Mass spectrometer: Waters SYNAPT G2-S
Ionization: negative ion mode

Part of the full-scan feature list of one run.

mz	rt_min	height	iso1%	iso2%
392.071	6.97	2.3e2	-	-
1035.495	6.97	2.2e2	-	-
321.097	6.97	1.6e2	-	-
363.119	6.98	6.1e2	-	-
427.218	6.98	3.2e2	-	-
272.881	6.98	3.1e2	-	-
519.065	6.98	2.6e2	-	-
501.266	6.98	2.4e2	-	-
555.278	6.98	1.9e2	-	-
844.842	6.98	1.5e2	-	-
981.531	6.99	7.6e2	-	-
530.282	6.99	3.6e2	-	-
534.841	6.99	3.5e2	-	-
282.094	6.99	3.5e2	-	-
446.904	6.99	3.4e2	-	-
652.328	6.99	3.1e2	-	-
445.184	6.99	2.8e2	-	-
463.194	6.99	4.5e2	-	-
396.889	6.99	2.3e2	-	-
248.909	6.99	2.1e2	-	-
679.246	7.00	5.6e2	-	-
415.160	7.00	5.5e2	-	-
897.100	7.00	4.7e2	-	-
371.133	7.00	4.4e2	-	-
787.154	7.00	3.5e2	-	-
909.849	7.00	2.9e2	-	-
514.891	7.00	2.6e2	-	-
343.096	7.00	2.3e2	-	-
263.067	7.00	6.3e2	-	-
330.879	7.00	4.6e2	-	-
1085.499	7.00	3.4e2	61	-
281.107	7.00	3.0e2	-	-
217.110	7.00	2.3e2	-	-
439.124	7.00	2.2e2	-	-
328.901	7.00	2.2e2	-	-
228.892	7.00	1.7e2	-	-
422.110	7.00	1.6e2	-	-
333.112	7.01	3.7e2	-	-
251.095	7.01	3.1e2	-	-
712.401	7.01	2.9e2	-	-
274.065	7.02	3.0e2	-	-
410.097	7.02	1.9e2	-	-
377.195	7.02	5.7e2	-	-
808.134	7.02	5.5e2	-	-
496.101	7.02	5.1e2	-	-
96.969	7.02	2.9e2	-	-
612.333	7.02	2.7e2	-	-
425.217	7.03	6.6e2	-	-
391.570	7.03	6.0e2	-	-
1034.817	7.03	5.5e2	-	-
286.130	7.03	4.2e2	-	-
875.119	7.03	3.3e2	-	-
967.553	7.03	3.0e2	-	-
495.207	7.03	2.8e2	-	-
365.195	7.03	2.8e2	-	-
695.767	7.03	1.3e2	-	-
432.193	7.04	5.0e2	-	-
186.939	7.04	3.8e2	-	-
673.362	7.04	3.5e2	-	-
322.913	7.04	3.1e2	-	-
860.043	7.04	3.0e2	-	-
484.048	7.04	2.4e2	-	-
443.229	7.04	2.0e2	-	-
1140.498	7.04	1.9e2	-	-
300.134	7.04	4.0e2	-	-
588.894	7.04	3.2e2	-	-
136.863	7.04	2.4e2	-	-
922.414	7.04	2.0e2	-	-
368.890	7.04	1.9e2	-	-
669.353	7.04	1.8e2	-	-
633.201	7.05	7.4e2	-	-
1035.481	7.05	5.5e2	-	-
255.052	7.05	2.5e2	-	-
272.882	7.06	3.2e2	-	-
502.250	7.06	2.7e2	-	-
1052.404	7.06	2.4e2	-	-
445.218	7.06	2.1e2	-	-
799.852	7.07	4.1e2	85	-
637.325	7.07	3.8e2	-	-
341.124	7.07	3.5e2	-	-
822.098	7.07	1.7e2	-	-
788.861	7.08	7.5e2	97	-
1034.823	7.08	6.6e2	-	-
778.369	7.08	3.7e2	-	-
1049.814	7.08	3.3e2	-	-
496.170	7.08	3.2e2	-	-
267.072	7.08	2.2e2	-	-
304.061	7.08	2.1e2	-	-
400.864	7.08	2.1e2	-	-
243.880	7.09	5.0e2	-	-
1042.148	7.09	3.9e2	-	-
213.963	7.09	3.9e2	-	-
274.064	7.09	3.8e2	-	-
598.390	7.09	3.3e2	-	-
1091.442	7.09	3.1e2	-	-
559.274	7.09	2.8e2	-	-
184.950	7.09	2.5e2	-	-
339.867	7.09	2.0e2	-	-
704.405	7.09	2.0e2	-	-
378.917	7.09	6.1e2	-	-
